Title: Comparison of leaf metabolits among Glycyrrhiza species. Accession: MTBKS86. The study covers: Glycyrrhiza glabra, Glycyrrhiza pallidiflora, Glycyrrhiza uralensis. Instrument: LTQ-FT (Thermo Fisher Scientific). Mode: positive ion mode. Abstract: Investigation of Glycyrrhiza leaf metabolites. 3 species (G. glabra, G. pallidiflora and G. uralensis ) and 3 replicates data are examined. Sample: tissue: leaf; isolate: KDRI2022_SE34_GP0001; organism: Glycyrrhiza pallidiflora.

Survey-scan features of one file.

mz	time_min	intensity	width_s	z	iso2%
573.257	20.94	8.4e4	9	1	-
205.094	20.94	7.2e4	14	1	-
759.327	20.94	5.4e4	9	-	-
409.187	20.94	3.1e4	4	-	-
754.372	20.94	3.1e4	9	1	-
205.099	20.94	2.8e4	11	-	-
391.147	20.94	2.7e4	12	1	-
286.627	20.94	2.6e4	7	-	-
369.176	20.94	2.4e4	9	-	-
747.233	20.97	4.5e4	12	1	-
591.182	20.97	3.7e4	11	-	-
386.192	20.97	3.5e4	12	-	-
246.124	20.97	2.4e4	14	-	-
391.154	20.97	2.0e4	12	-	-
561.150	20.97	1.9e4	11	-	-
742.278	20.99	3.0e4	10	-	-
413.142	20.99	1.8e4	15	-	-
357.082	21.02	3.6e4	14	-	-
374.108	21.02	2.3e4	19	-	-
611.318	21.05	1.9e4	16	-	-
484.087	21.09	2.3e4	12	-	-
377.042	21.11	4.2e4	10	-	-
652.119	21.11	2.6e4	23	1	-
409.074	21.11	2.6e4	16	-	-
617.109	21.11	2.4e4	14	-	-
429.209	21.11	2.3e4	9	-	-
674.224	21.16	3.7e4	14	1	-
462.234	21.21	9.7e4	13	1	-
379.064	21.21	6.0e4	29	1	-
409.074	21.21	4.9e4	11	1	-
387.092	21.21	3.0e4	10	-	-
462.228	21.21	1.9e4	10	-	-
308.001	21.23	6.8e4	18	-	-
404.119	21.23	3.2e4	10	-	-
765.149	21.23	3.2e4	11	1	-
271.188	21.23	2.3e4	26	-	-
883.210	21.25	6.8e4	16	1	-
448.181	21.25	4.4e4	16	1	-
448.189	21.25	3.9e4	14	-	-
735.139	21.25	3.3e4	19	1	-
